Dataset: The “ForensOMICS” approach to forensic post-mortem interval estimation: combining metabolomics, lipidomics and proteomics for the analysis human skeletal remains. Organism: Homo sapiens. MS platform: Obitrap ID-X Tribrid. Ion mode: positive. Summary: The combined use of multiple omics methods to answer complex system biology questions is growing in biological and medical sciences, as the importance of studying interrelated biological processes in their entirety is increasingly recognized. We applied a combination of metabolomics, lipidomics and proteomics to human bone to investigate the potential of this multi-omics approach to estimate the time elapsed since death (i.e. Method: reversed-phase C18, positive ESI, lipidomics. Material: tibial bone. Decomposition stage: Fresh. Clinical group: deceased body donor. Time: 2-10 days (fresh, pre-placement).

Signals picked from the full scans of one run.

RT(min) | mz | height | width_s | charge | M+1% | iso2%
5.91 | 607.494 | 9.3e5 | 6 | 1 | 26 | -
5.91 | 1124.824 | 8.8e5 | 6 | 1 | 66 | -
5.91 | 712.509 | 8.7e5 | 41 | - | - | -
5.91 | 879.612 | 7.9e5 | 8 | 2 | 105 | -
5.91 | 533.719 | 7.8e5 | 33 | - | - | -
5.91 | 843.584 | 7.7e5 | 5 | - | - | -
5.91 | 822.072 | 7.6e5 | 6 | - | - | -
5.91 | 705.013 | 7.4e5 | 18 | - | - | -
5.91 | 629.473 | 6.7e5 | 9 | - | - | -
5.91 | 1081.802 | 6.0e5 | 6 | 1 | 33 | -
5.91 | 964.714 | 5.8e5 | 6 | - | - | -
5.91 | 1052.767 | 5.8e5 | 5 | 1 | 54 | -
5.91 | 554.060 | 5.4e5 | 3 | - | - | -
5.91 | 638.973 | 5.3e5 | 6 | - | - | -
5.91 | 923.638 | 5.2e5 | 5 | 2 | 136 | -
5.91 | 832.635 | 5.1e5 | 38 | 1 | 57 | -
5.91 | 949.722 | 5.0e5 | 14 | - | - | -
5.91 | 815.078 | 4.9e5 | 4 | - | - | -
5.91 | 810.645 | 4.9e5 | 13 | 1 | 59 | -
5.91 | 800.562 | 4.8e5 | 6 | - | - | -
5.91 | 558.418 | 4.7e5 | 10 | - | - | -
5.91 | 549.063 | 4.6e5 | 19 | - | - | -
5.91 | 1140.819 | 4.6e5 | 7 | 1 | 51 | -
5.91 | 887.610 | 4.5e5 | 3 | - | - | -
5.91 | 480.390 | 4.2e5 | 3 | - | - | -
5.91 | 422.349 | 4.1e5 | 53 | - | - | -
5.91 | 761.547 | 4.0e5 | 4 | - | - | -
5.91 | 760.542 | 3.9e5 | 8 | - | - | -
5.91 | 954.759 | 3.9e5 | 29 | - | - | -
5.91 | 970.754 | 3.8e5 | 20 | 1 | 60 | -
5.91 | 945.652 | 3.7e5 | 7 | 2 | 124 | -
5.91 | 1009.743 | 3.6e5 | 11 | - | - | -
5.91 | 922.668 | 3.5e5 | 7 | - | - | -
5.91 | 509.700 | 3.4e5 | 7 | - | - | -
5.91 | 986.763 | 3.4e5 | 14 | - | - | -
5.91 | 782.569 | 3.4e5 | 7 | - | - | -
5.91 | 660.518 | 3.4e5 | 5 | - | - | -
5.91 | 902.629 | 3.4e5 | 14 | - | - | -
5.91 | 612.428 | 3.2e5 | 25 | 3 | 92 | -
5.91 | 629.504 | 3.2e5 | 15 | - | - | -
5.91 | 436.401 | 3.2e5 | 21 | - | - | -
5.91 | 700.557 | 3.2e5 | 14 | - | - | -
5.91 | 392.338 | 3.1e5 | 32 | - | - | -
5.91 | 666.468 | 3.1e5 | 15 | - | - | -
5.91 | 1003.762 | 2.9e5 | 23 | - | - | -
5.91 | 864.624 | 2.9e5 | 7 | - | - | -
5.91 | 656.531 | 2.8e5 | 7 | - | - | -
5.91 | 1185.848 | 2.8e5 | 5 | - | - | -
5.91 | 783.569 | 2.7e5 | 9 | - | - | -
5.92 | 422.385 | 1.2e6 | 19 | - | - | -
5.92 | 452.396 | 1.2e6 | 37 | - | - | -
5.92 | 834.615 | 1.0e6 | 16 | 1 | 29 | -
5.92 | 466.411 | 1.0e6 | 8 | 1 | 40 | -
5.92 | 548.394 | 9.5e5 | 51 | - | - | -
5.92 | 902.127 | 8.4e5 | 6 | 1 | 20 | -
5.92 | 554.463 | 7.7e5 | 6 | - | - | -
5.92 | 776.573 | 7.6e5 | 14 | 1 | 38 | -
5.92 | 1037.775 | 6.8e5 | 4 | - | - | -
5.92 | 1168.850 | 6.7e5 | 11 | 1 | 82 | -
5.92 | 728.588 | 5.1e5 | 8 | 1 | 47 | -
5.92 | 791.594 | 4.7e5 | 17 | - | - | -
5.92 | 616.960 | 4.3e5 | 10 | - | - | -
5.92 | 650.536 | 4.3e5 | 8 | - | - | -
5.92 | 585.442 | 4.3e5 | 3 | 1 | 43 | -
5.92 | 497.425 | 3.8e5 | 17 | - | - | -
5.92 | 464.374 | 3.4e5 | 8 | - | - | -
5.92 | 598.453 | 3.4e5 | 6 | - | - | -
5.92 | 794.614 | 3.4e5 | 14 | 1 | 52 | -
5.92 | 598.490 | 3.4e5 | 11 | - | - | -
5.92 | 632.547 | 3.0e5 | 5 | - | - | -
5.92 | 673.530 | 3.0e5 | 6 | - | - | -
5.92 | 680.807 | 2.9e5 | 15 | - | - | -
5.92 | 854.671 | 2.8e5 | 23 | - | - | -
5.95 | 656.495 | 6.9e5 | 8 | - | - | -
5.95 | 656.583 | 3.9e5 | 6 | - | - | -
5.98 | 655.492 | 1.2e6 | 8 | - | - | -
5.98 | 568.401 | 5.2e5 | 34 | - | - | -
5.98 | 703.574 | 5.0e5 | 8 | - | - | -
5.98 | 1184.845 | 4.5e5 | 11 | - | - | -
5.98 | 651.122 | 4.4e5 | 4 | - | - | -
5.98 | 997.774 | 4.2e5 | 25 | - | - | -
5.98 | 921.690 | 3.8e5 | 6 | - | - | -
5.98 | 804.605 | 3.4e5 | 24 | - | - | -
5.98 | 524.453 | 3.3e5 | 8 | - | - | -
5.98 | 541.415 | 3.2e5 | 28 | - | - | -
5.98 | 642.516 | 3.2e5 | 8 | - | - | -
5.98 | 539.719 | 3.2e5 | 7 | - | - | -
5.98 | 695.511 | 3.0e5 | 15 | - | - | -
5.98 | 651.539 | 2.9e5 | 7 | - | - | -
5.98 | 594.947 | 3.0e5 | 3 | - | - | -
5.99 | 715.576 | 6.3e5 | 7 | 1 | 40 | -
5.99 | 519.712 | 2.9e5 | 8 | - | - | -
6.01 | 880.687 | 3.4e5 | 8 | - | - | -
6.01 | 683.602 | 3.0e5 | 11 | - | - | -
6.02 | 658.562 | 4.6e5 | 7 | 1 | 43 | -
6.03 | 575.413 | 3.3e5 | 7 | - | - | -
6.06 | 836.661 | 4.0e5 | 26 | - | - | -
6.06 | 988.780 | 3.9e5 | 14 | 1 | 74 | -
6.06 | 955.764 | 2.9e5 | 13 | - | - | -
6.07 | 1005.779 | 2.9e5 | 18 | - | - | -
